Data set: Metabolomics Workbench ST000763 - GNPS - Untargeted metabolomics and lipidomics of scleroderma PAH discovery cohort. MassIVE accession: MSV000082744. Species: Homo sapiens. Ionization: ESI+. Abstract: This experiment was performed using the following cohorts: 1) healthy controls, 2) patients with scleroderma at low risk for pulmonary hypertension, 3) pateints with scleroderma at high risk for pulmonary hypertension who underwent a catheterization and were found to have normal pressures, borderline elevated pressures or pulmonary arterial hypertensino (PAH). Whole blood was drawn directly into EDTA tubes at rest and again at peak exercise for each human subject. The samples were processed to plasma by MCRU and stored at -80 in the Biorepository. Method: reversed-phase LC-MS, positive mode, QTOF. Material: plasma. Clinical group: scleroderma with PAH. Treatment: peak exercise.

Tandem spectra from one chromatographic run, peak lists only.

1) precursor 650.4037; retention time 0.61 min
major [> 25 %]: 650.3958 235.1796 236.1826 219.1739 | minor [≤ 25 %]: 415.2133 437.1893 432.2339 119.0839 86.0987 281.1408

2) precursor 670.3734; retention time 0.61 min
major [> 25 %]: 256.1693 167.0855 286.1436 670.3735 | minor [≤ 25 %]: 385.2492 415.2108 432.2393 165.0691 152.0625 201.0543

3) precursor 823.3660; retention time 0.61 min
major [> 25 %]: 437.1924 823.3651 | minor [≤ 25 %]: 409.1617

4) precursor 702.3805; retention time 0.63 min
major [> 25 %]: 287.1473 286.1436 288.1506 | minor [≤ 25 %]: 288.2894 415.2106 201.0552 202.0557 432.2380 119.0856 438.1936

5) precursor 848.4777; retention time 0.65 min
major [> 25 %]: 416.2156 415.2114 417.2186 433.2422 434.2452 432.2386 | minor [≤ 25 %]: 119.0864 281.1389 120.0897 282.1430

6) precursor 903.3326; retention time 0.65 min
major [> 25 %]: 903.3350 489.1340 | minor [≤ 25 %]: 867.3565 453.1600 488.3011 516.3188 489.3092

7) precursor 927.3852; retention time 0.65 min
major [> 25 %]: 513.1792 927.3787 | minor [≤ 25 %]: 867.3535 453.1594

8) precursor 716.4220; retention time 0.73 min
major [> 25 %]: 716.4160 302.2133 285.1885 | minor [≤ 25 %]: 415.2094 437.1941 438.1990 207.1706 189.1615 165.1634 274.2740

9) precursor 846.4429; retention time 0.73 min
major [> 25 %]: 415.2101 432.2367 | minor [≤ 25 %]: 846.4399 281.1383 119.0855 135.0803 397.2007 295.1175

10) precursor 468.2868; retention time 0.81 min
major [> 25 %]: 468.2877 100.1131 | minor [≤ 25 %]: 451.1635 184.0739 395.0985 239.1471 83.0867 451.3697 283.1729 433.3460

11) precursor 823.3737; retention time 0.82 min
major [> 25 %]: 437.1929 823.3758 409.1690 | minor [≤ 25 %]: 438.1961 408.1876 439.1987 407.1789

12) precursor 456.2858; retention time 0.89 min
major [> 25 %]: 88.1137 439.2395 59.0630 | minor [≤ 25 %]: 119.0859 88.0771 156.1379 439.3347 397.2026 305.1746 60.0827

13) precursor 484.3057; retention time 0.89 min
major [> 25 %]: 484.3029 100.1130 | minor [≤ 25 %]: 88.1133 251.1275 133.0649 88.0769 83.0868 385.1989 467.3698 397.2006

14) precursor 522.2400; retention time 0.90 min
major [> 25 %]: 449.1488 393.0864 | minor [≤ 25 %]: 522.2382 505.2163 337.0251 260.9929 437.1968 466.1736

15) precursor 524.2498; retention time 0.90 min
major [> 25 %]: 451.1635 | minor [≤ 25 %]: 524.2570 395.0992 331.1298 507.2255 387.1945 433.1561 377.0915 88.1130 450.1573

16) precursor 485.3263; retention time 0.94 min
major [> 25 %]: 100.1138 88.1137 101.1164 251.1266 | minor [≤ 25 %]: 252.1337 133.0665 89.1165 88.0771 83.0877 386.2027

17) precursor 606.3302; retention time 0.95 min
major [> 25 %]: 606.3317 | minor [≤ 25 %]: 451.1650 550.2674 100.1133 395.1035 102.1290 387.1945 433.1508 331.1279 210.1561

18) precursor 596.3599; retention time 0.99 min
major [> 25 %]: 596.3561 267.1723 | minor [≤ 25 %]: 313.1433 211.1107 155.0469 579.3015 536.1675 284.1988 413.1926 184.0728

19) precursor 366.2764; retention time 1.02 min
major [> 25 %]: 100.1136 366.2768 267.1714 98.9853 | minor [≤ 25 %]: 88.1134 211.1093 155.0464 83.0866 279.0949 88.0776

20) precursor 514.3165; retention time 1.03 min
major [> 25 %]: 514.3162 100.1133 | minor [≤ 25 %]: 415.2124 119.0859 135.0805 83.0876 281.1376 512.6772 55.0578 456.2885

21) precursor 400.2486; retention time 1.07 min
major [> 25 %]: 88.1134 400.2459 | minor [≤ 25 %]: 88.0769 233.1171 133.0649 383.1883 337.1788 300.1631 187.1107 249.1084

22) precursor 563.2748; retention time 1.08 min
major [> 25 %]: 563.2724 267.1727 211.1086 | minor [≤ 25 %]: 268.1797 268.1662 98.9838 155.0466 289.1591 212.1139 285.2019

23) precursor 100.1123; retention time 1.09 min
major [> 25 %]: 55.0580 83.0881 100.1147 | minor [≤ 25 %]: 53.0419

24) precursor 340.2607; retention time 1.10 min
major [> 25 %]: 74.0984 340.2620 | minor [≤ 25 %]: 284.1074 305.2432 98.9846 267.1777 211.1041 100.1136 228.0429 239.1347

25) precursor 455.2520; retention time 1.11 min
major [> 25 %]: 455.2540 59.0629 | minor [≤ 25 %]: 356.2248 100.1140 397.1843 335.1447 119.0892 263.1215 437.2744 395.1252

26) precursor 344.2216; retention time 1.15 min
major [> 25 %]: 344.2224 327.0780 255.2326 | minor [≤ 25 %]: 327.0066 135.0429 251.0003 98.9843 327.1976 215.0241 159.1175

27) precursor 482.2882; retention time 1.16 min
major [> 25 %]: 184.0724 100.1117 464.3132 249.1122 | minor [≤ 25 %]: 465.3693 283.1733 447.3380 104.1098 383.3274 299.2638

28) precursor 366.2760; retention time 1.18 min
major [> 25 %]: 366.2745 88.1134 100.1130 | minor [≤ 25 %]: 267.1721 98.9847 88.0769 211.1091 279.0949 83.0871 155.0484

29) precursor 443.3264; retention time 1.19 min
major [> 25 %]: 344.2232 398.2031 | minor [≤ 25 %]: 263.1289 264.1338 100.1117 135.0425 397.2068 135.0808 133.0632 119.0841

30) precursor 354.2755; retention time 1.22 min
major [> 25 %]: 88.1134 354.2785 | minor [≤ 25 %]: 187.1153 88.0786 267.1749 159.1166 337.1778 100.1147 337.2799 98.9845

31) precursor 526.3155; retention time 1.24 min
major [> 25 %]: 385.2738 508.2815 | minor [≤ 25 %]: 467.2751 427.2149 100.1125 354.2751 337.2715 133.1022 311.2321 131.0876

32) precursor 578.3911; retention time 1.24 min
major [> 25 %]: 520.3397 | minor [≤ 25 %]: 184.0731 578.3936 502.3296 104.1069

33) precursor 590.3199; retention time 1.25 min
major [> 25 %]: 590.3185 531.2469 | minor [≤ 25 %]: 573.3941 104.1061 499.2592 291.2322 119.0852 447.2572 247.2078 415.2055

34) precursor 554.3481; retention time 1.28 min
major [> 25 %]: 554.3441 | minor [≤ 25 %]: 413.2670 455.2381 100.1128 542.3267 519.4054 119.0842 537.4103 279.1158 397.2090

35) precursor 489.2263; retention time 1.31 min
major [> 25 %]: 489.2306 59.0626 | minor [≤ 25 %]: 250.1137 133.0659 249.1149 416.2123 472.2837 119.0853 472.2640 426.2350

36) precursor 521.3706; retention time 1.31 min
major [> 25 %]: 184.0737 503.3327 185.0763 | minor [≤ 25 %]: 104.1083 125.0004 105.1112 519.6836 86.0983 338.2774 444.2574

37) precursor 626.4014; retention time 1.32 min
major [> 25 %]: 626.4037 | minor [≤ 25 %]: 113.0970 568.3362 527.3007 514.3223 461.2036 564.2932 544.3307 100.1148 184.0736

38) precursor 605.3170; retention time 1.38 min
major [> 25 %]: 605.3215 | minor [≤ 25 %]: 547.3535 59.0622 317.1794 184.0722 546.3441 506.2890 545.3953 365.2709 425.2123

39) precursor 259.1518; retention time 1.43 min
major [> 25 %]: 158.0129 129.0203 185.0840 98.9764 199.1525 | minor [≤ 25 %]: 100.1156 111.0100 242.1402 68.9980 59.0659

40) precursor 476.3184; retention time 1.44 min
major [> 25 %]: 476.3197 74.0986 431.1706 | minor [≤ 25 %]: 416.3142 435.1226 459.2722 279.1101 243.0109 100.1138 127.0821

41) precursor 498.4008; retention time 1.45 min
major [> 25 %]: 184.0735 185.0763 186.0778 | minor [≤ 25 %]: 480.3351 399.2468 104.1079 481.3754 100.1136 124.9998 315.2791

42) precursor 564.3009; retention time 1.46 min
major [> 25 %]: 547.2667 564.2975 119.0853 | minor [≤ 25 %]: 279.1199 413.1948 133.0643 331.1433 235.1457

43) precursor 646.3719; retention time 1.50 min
major [> 25 %]: 646.3725 | minor [≤ 25 %]: 547.2684 461.2836 460.2808 119.0857 100.1135 413.1946 133.0860 279.1234 547.3595

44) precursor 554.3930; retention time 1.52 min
major [> 25 %]: 496.3389 | minor [≤ 25 %]: 184.0734 554.3929 478.3281 104.1084

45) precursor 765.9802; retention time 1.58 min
major [> 25 %]: 518.3218 | minor [≤ 25 %]: 459.2489 765.9888 519.3256

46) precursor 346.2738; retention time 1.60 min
major [> 25 %]: 346.2748 329.0071 | minor [≤ 25 %]: 98.9841 174.9937 252.9966 329.0848 176.9880 100.1140 279.2428 311.2950

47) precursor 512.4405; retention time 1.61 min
major [> 25 %]: 327.2017 133.0865 495.3891 | minor [≤ 25 %]: 89.0615 177.1127 283.1759 221.1382 239.1495

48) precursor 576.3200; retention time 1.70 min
major [> 25 %]: 477.2147 576.3188 435.1683 229.0014 | minor [≤ 25 %]: 183.0415 100.1126 379.1090 559.2928 165.0306 520.3406

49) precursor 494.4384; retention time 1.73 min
major [> 25 %]: 494.4400 88.1135 | minor [≤ 25 %]: 435.2799 477.2127 283.1609 435.1748 435.1440 477.2350 183.0369 100.1111

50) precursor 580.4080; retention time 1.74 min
major [> 25 %]: 522.3559 | minor [≤ 25 %]: 580.4081 184.0736 504.3460 104.1083

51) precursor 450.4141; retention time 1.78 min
major [> 25 %]: 450.4157 88.1125 433.1535 | minor [≤ 25 %]: 100.1138 88.0773 351.1942 377.0956 351.3107 433.2214 415.3098

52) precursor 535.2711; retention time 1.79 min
major [> 25 %]: 535.2733 518.2625 | minor [≤ 25 %]: 59.0633 475.2944 119.0848 477.1739 120.0897 363.1713 414.9569 104.1074

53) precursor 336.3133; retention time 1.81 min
major [> 25 %]: 151.0965 319.2857 336.3145 | minor [≤ 25 %]: 89.0607 133.0847 169.1619

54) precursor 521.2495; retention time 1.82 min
major [> 25 %]: 401.1979 465.1785 | minor [≤ 25 %]: 259.0169 461.2231 521.2535 503.4015 461.2010 184.0751 213.0557 409.1276

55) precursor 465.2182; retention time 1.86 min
major [> 25 %]: 235.1473 331.1451 220.1251 | minor [≤ 25 %]: 237.1641 465.2182 259.0131 313.1351 119.0849 281.1089 223.1469

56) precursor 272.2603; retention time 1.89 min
major [> 25 %]: 254.2483 272.2592 | minor [≤ 25 %]: 255.2335 255.1941 100.1169 100.0747 86.0604 254.2194 129.0298 88.0759

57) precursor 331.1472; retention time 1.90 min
major [> 25 %]: 235.1488 220.1262 | minor [≤ 25 %]: 331.1475 205.0982 313.1383 314.1489 150.0278 149.0246 252.9981 225.0715

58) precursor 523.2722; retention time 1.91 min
major [> 25 %]: 523.2701 184.0729 505.3487 | minor [≤ 25 %]: 359.1883 104.1087 185.0767 59.0625 125.0009 424.2509 506.2662

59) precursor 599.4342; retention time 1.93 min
major [> 25 %]: 319.1948 599.4305 | minor [≤ 25 %]: 512.3607 184.0731 510.3531 219.1759 470.2170 581.3948 526.2941 511.3632

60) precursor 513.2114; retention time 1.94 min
major [> 25 %]: 457.1507 513.2158 | minor [≤ 25 %]: 184.0741 495.3552 185.0762 186.0787 104.1089 187.0782 105.1089
